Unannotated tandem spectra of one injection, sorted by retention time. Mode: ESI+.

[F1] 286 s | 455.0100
70.8877 = 45
82.9551 = 51
120.0358 = 46
195.0999 = 48
199.0120 = 43
220.9548 = 100
234.7681 = 43
238.0886 = 42
260.3142 = 47
283.7090 = 49
436.1909 = 91

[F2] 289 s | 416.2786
117.0538 = 2
136.0611 = 7
138.1274 = 5
164.1432 = 5
177.1508 = 5
178.1579 = 2
185.1297 = 3
190.1581 = 16
192.1372 = 2
218.1906 = 2
274.2155 = 38
298.9524 = 2
335.1498 = 3
352.2598 = 3
370.1716 = 5
370.2728 = 3
380.2563 = 11
388.1766 = 3
398.1652 = 5
398.1970 = 6
398.2283 = 2
398.2675 = 100

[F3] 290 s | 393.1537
51.9176 = 2
56.0114 = 2
72.8769 = 2
96.9671 = 2
137.0961 = 8
161.0963 = 9
165.9676 = 2
178.1229 = 6
193.0871 = 2
195.1499 = 6
198.1134 = 3
203.1177 = 4
221.1293 = 10
239.1379 = 30
257.1486 = 12
279.1324 = 3
289.1516 = 3
354.6526 = 3
357.2206 = 4
361.1402 = 4
361.1785 = 4
375.1532 = 6
375.2295 = 13
375.2667 = 5
376.2146 = 7
384.0005 = 10
393.1483 = 100

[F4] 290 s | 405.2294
63.9794 = 44
94.9902 = 39
97.0545 = 39
99.0792 = 84
101.0588 = 54
102.1152 = 49
143.1066 = 71
219.1180 = 50
243.1575 = 85
303.7404 = 49
359.1553 = 46
373.1378 = 53
373.1729 = 77
387.1473 = 100
387.2313 = 73

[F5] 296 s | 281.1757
263.1634 = 11
264.1668 = 2
264.2311 = 1
281.1739 = 100

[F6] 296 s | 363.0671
54.9720 = 13
67.8801 = 13
69.8989 = 13
71.0938 = 15
87.0436 = 14
102.9605 = 21
166.0749 = 14
191.0894 = 42
203.0335 = 15
209.9025 = 13
220.9901 = 14
231.1377 = 14
271.1082 = 40
302.2132 = 28
303.1336 = 25
331.1295 = 71
331.1655 = 28
335.1336 = 17
344.2208 = 16
345.1759 = 48
345.2182 = 63
345.2559 = 100

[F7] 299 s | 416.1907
64.0780 = 44
68.9438 = 47
89.9571 = 41
99.0867 = 49
136.0610 = 59
150.8118 = 48
175.1103 = 57
192.1378 = 75
193.1209 = 77
253.7648 = 45
291.1951 = 86
318.2785 = 86
340.7002 = 52
356.1530 = 75
384.1534 = 56
388.2894 = 45
398.1641 = 100

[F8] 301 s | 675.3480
66.9277 = 1
75.0386 = 5
154.1229 = 1
176.1063 = 19
177.1100 = 2
206.1168 = 2
216.1017 = 1
234.1116 = 2
601.2264 = 1
601.3459 = 22
602.3492 = 12
603.3526 = 2
675.3460 = 100

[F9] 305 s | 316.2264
300.0618 = 1
316.2258 = 100

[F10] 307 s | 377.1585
58.0249 = 1
77.9817 = 1
77.9994 = 2
78.0037 = 1
135.0800 = 2
147.0797 = 2
155.1183 = 1
160.1925 = 1
203.1056 = 2
219.0998 = 2
229.8773 = 2
243.1376 = 2
250.8822 = 1
281.1540 = 2
284.0540 = 2
295.0996 = 2
317.1083 = 3
317.1449 = 3
331.1596 = 4
331.9361 = 2
332.2584 = 3
335.1633 = 2
344.2222 = 3
345.1054 = 2
345.1429 = 4
345.2249 = 2
359.1548 = 5
359.1931 = 4
377.1602 = 100

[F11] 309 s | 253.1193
161.0701 = 4
189.0651 = 1
193.0964 = 2
194.1039 = 1
221.0910 = 5
253.1187 = 100

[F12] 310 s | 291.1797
73.1068 = 9
139.1275 = 9
151.8839 = 9
161.0956 = 17
187.1116 = 17
203.1062 = 11
213.1270 = 10
217.1226 = 28
231.1019 = 28
231.1383 = 15
233.0379 = 19
235.1111 = 21
245.0813 = 22
245.1322 = 23
245.1550 = 26
249.0901 = 12
259.0721 = 15
259.1084 = 26
261.0350 = 21
263.1043 = 40
263.1436 = 43
267.0220 = 28
268.0288 = 21
271.0183 = 48
273.1242 = 33
273.1501 = 26
273.1856 = 18
275.0525 = 11
276.1133 = 24
279.0234 = 15
281.0368 = 100
283.0193 = 16
285.0309 = 50
289.0294 = 36

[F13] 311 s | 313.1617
243.0837 = 1
253.1220 = 1
313.1609 = 100

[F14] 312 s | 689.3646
190.1222 = 17
191.1269 = 2
220.1326 = 7
221.1359 = 1
248.1274 = 15
249.1314 = 2
307.1638 = 2
533.2931 = 1
615.3619 = 17
616.3652 = 8
689.3627 = 100

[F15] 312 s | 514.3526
182.1535 = 100
496.3460 = 3
514.3541 = 51

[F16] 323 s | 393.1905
72.1015 = 25
76.9821 = 27
80.8998 = 27
90.0745 = 29
90.9864 = 29
94.8958 = 28
125.1263 = 30
167.0695 = 30
227.1070 = 35
230.0797 = 36
245.1175 = 28
271.1312 = 35
278.0482 = 56
287.1310 = 40
297.1111 = 36
311.8240 = 32
317.3021 = 29
319.1175 = 30
329.1407 = 57
329.1760 = 49
333.1390 = 57
347.1574 = 80
347.1956 = 38
349.9012 = 32
355.2458 = 100
361.1376 = 80
375.1455 = 65
375.1844 = 32
375.2689 = 92
383.9998 = 88
385.0043 = 55

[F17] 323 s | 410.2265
154.0860 = 1
310.1742 = 1
372.2523 = 1
373.2558 = 1
410.2265 = 100

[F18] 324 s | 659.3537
65.0386 = 1
176.1063 = 12
206.1163 = 2
234.1123 = 2
410.2043 = 1
585.3512 = 21
586.3542 = 3
659.3521 = 100

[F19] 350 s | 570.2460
136.1114 = 19
178.0866 = 4
178.1219 = 2
196.1325 = 100
236.1479 = 7
510.2288 = 2
516.3353 = 2
552.3750 = 4
570.2375 = 11

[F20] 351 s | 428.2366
409.2323 = 29
410.2265 = 100
411.2291 = 12
428.2376 = 5

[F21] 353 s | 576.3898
166.1221 = 100
167.1256 = 11
234.0888 = 2
396.1935 = 2
557.3572 = 6
558.3678 = 13
559.3757 = 3
576.3853 = 69

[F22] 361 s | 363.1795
191.0693 = 3
245.1160 = 3
257.1531 = 2
261.1480 = 2
285.1470 = 4
287.1268 = 5
289.1429 = 2
299.1625 = 2
303.1335 = 3
303.1579 = 66
317.1718 = 5
321.1432 = 2
327.1570 = 4
345.1386 = 4
345.1683 = 100
345.2123 = 5
346.1721 = 3
363.1811 = 61

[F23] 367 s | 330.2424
85.0640 = 1
138.0911 = 1
161.1063 = 1
164.0702 = 1
208.0962 = 1
246.1477 = 1
270.1172 = 1
270.1570 = 1
284.1315 = 1
284.1697 = 1
312.0995 = 1
312.1276 = 1
312.1637 = 2
330.2414 = 100

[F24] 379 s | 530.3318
58.9249 = 4
112.1109 = 1
144.1007 = 1
182.1533 = 16
183.1566 = 9
184.1586 = 1
195.1615 = 2
196.1651 = 2
236.1471 = 1
266.2102 = 1
267.2139 = 1
281.2342 = 2
282.2366 = 1
402.3326 = 1
512.3210 = 13
513.3221 = 1
530.3304 = 100

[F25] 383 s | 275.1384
93.0691 = 2
108.0801 = 3
136.0751 = 27
138.0543 = 2
138.0909 = 1
140.0695 = 1
150.0904 = 1
152.0700 = 12
159.1162 = 1
173.0954 = 1
187.1107 = 1
201.0910 = 1
201.1272 = 1
211.1118 = 1
215.0704 = 1
215.1051 = 2
215.1423 = 1
215.1794 = 1
229.1204 = 2
229.1572 = 1
230.1161 = 1
232.1330 = 1
233.1169 = 1
233.1539 = 1
242.1053 = 1
243.1026 = 1
247.1111 = 1
247.1448 = 7
257.1284 = 3
257.1543 = 2
258.1115 = 5
260.1182 = 1
275.1398 = 100

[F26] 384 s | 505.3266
51.9897 = 5
63.0185 = 5
65.0509 = 7
77.0078 = 6
93.8989 = 5
102.9497 = 6
196.9657 = 7
325.9380 = 6
330.0682 = 6
382.9971 = 6
446.2462 = 7
469.3083 = 11
487.3159 = 80
497.4437 = 5
505.3330 = 100

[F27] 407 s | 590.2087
136.1115 = 23
137.1150 = 3
166.1221 = 3
178.1220 = 2
196.1326 = 100
197.1359 = 13
590.2066 = 3

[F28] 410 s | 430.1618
64.8841 = 39
76.0987 = 45
107.9638 = 39
202.8959 = 49
210.9674 = 40
394.1808 = 100
411.2652 = 83
412.2806 = 65

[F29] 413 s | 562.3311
102.0544 = 1
154.1218 = 1
156.1013 = 6
157.1048 = 1
452.2748 = 1
470.2827 = 3
471.2856 = 1
487.3001 = 1
488.2938 = 14
489.2963 = 3
508.2988 = 1
526.3098 = 5
527.3132 = 1
543.3253 = 1
544.3203 = 19
545.3232 = 5
562.3308 = 100

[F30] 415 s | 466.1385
60.9260 = 42
68.8786 = 39
81.0692 = 55
95.0489 = 77
95.0851 = 73
97.0645 = 46
100.0769 = 47
106.9624 = 41
109.0645 = 78
109.1015 = 46
121.0650 = 57
121.1010 = 70
124.0760 = 52
133.1010 = 47
151.0753 = 75
163.1116 = 73
172.0637 = 46
180.8542 = 51
185.1322 = 42
185.9580 = 42
192.1226 = 46
195.1020 = 46
197.0950 = 47
243.1409 = 43
320.1274 = 44
332.3672 = 48
374.2109 = 48
375.0640 = 49
406.1766 = 100
433.1838 = 85
434.7188 = 48

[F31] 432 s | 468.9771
169.0128 = 6
174.0672 = 13
175.0747 = 5
176.0785 = 1
186.0155 = 2
300.9712 = 1
324.0623 = 1
326.9506 = 1
342.0724 = 1
468.9767 = 100

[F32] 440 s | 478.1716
53.0191 = 2
280.1688 = 1
316.1454 = 2
317.1487 = 1
318.1415 = 1
478.1708 = 100

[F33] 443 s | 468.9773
169.0126 = 5
174.0670 = 11
175.0746 = 5
176.0784 = 1
186.0153 = 2
300.9708 = 1
324.0626 = 1
326.9501 = 1
342.0723 = 1
468.9763 = 100

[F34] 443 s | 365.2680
347.2568 = 2
348.2592 = 1
365.2662 = 100

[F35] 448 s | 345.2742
226.2159 = 100
257.1522 = 2
267.1371 = 2
271.1689 = 2
281.1530 = 2
285.1483 = 6
285.1819 = 2
299.1642 = 5
303.1582 = 4
309.1481 = 2
327.1585 = 6
327.1953 = 5

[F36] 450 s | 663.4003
70.0650 = 1
95.0851 = 3
108.0807 = 1
112.0754 = 2
122.0957 = 1
134.0963 = 1
138.0910 = 3
159.1155 = 1
160.1111 = 1
162.1275 = 2
164.1069 = 1
174.1278 = 1
190.1218 = 2
191.1063 = 1
192.1375 = 55
206.1531 = 19
208.1324 = 5
232.1691 = 5
246.1854 = 1
248.1274 = 2
250.1432 = 6
314.2114 = 2
332.2206 = 5
378.2431 = 1
396.2539 = 2
414.2611 = 5
551.3892 = 2
619.4141 = 1
645.3837 = 4
663.3986 = 100

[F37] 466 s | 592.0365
96.0803 = 4
110.0955 = 3
204.1374 = 2
210.1031 = 2
240.1146 = 4
258.1246 = 24
260.1214 = 4
336.1709 = 3
354.1378 = 6
356.1322 = 2
372.1477 = 100
373.1517 = 4
374.1449 = 39
411.9806 = 4
429.9910 = 5
452.0738 = 2
454.0703 = 7
556.0697 = 3
574.0233 = 8
592.0347 = 54

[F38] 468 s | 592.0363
79.0537 = 3
81.0694 = 10
96.0802 = 4
104.1062 = 2
109.0642 = 3
110.0956 = 2
204.1375 = 2
240.1129 = 4
258.1246 = 24
260.1217 = 5
277.1426 = 5
336.1277 = 2
336.1720 = 3
354.1368 = 7
372.1124 = 2
372.1477 = 100
373.1510 = 7
374.1448 = 43
411.9803 = 4
429.9907 = 4
452.0750 = 3
454.0712 = 7
510.3389 = 5
519.3122 = 5
538.0485 = 3
542.3459 = 8
556.0698 = 3
560.3552 = 12
574.0227 = 9
592.0349 = 62

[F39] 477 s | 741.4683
50.0674 = 6
97.9422 = 6
266.1924 = 6
283.2936 = 5
285.0533 = 12
390.3653 = 5
502.3339 = 6
507.8323 = 5
536.8320 = 7
543.1667 = 6
649.0515 = 6
681.4531 = 15
682.4465 = 32
741.4661 = 100

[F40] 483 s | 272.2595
100.0752 = 1
104.0702 = 4
254.1618 = 1
257.1319 = 1
272.2578 = 100

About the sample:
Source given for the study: environmental samples
Instrument: LTQ Orbitrap Elite
Setting: coastal pier, diel sampling
Material: seawater dissolved organic matter
Extract: PPL solid-phase extraction
Method: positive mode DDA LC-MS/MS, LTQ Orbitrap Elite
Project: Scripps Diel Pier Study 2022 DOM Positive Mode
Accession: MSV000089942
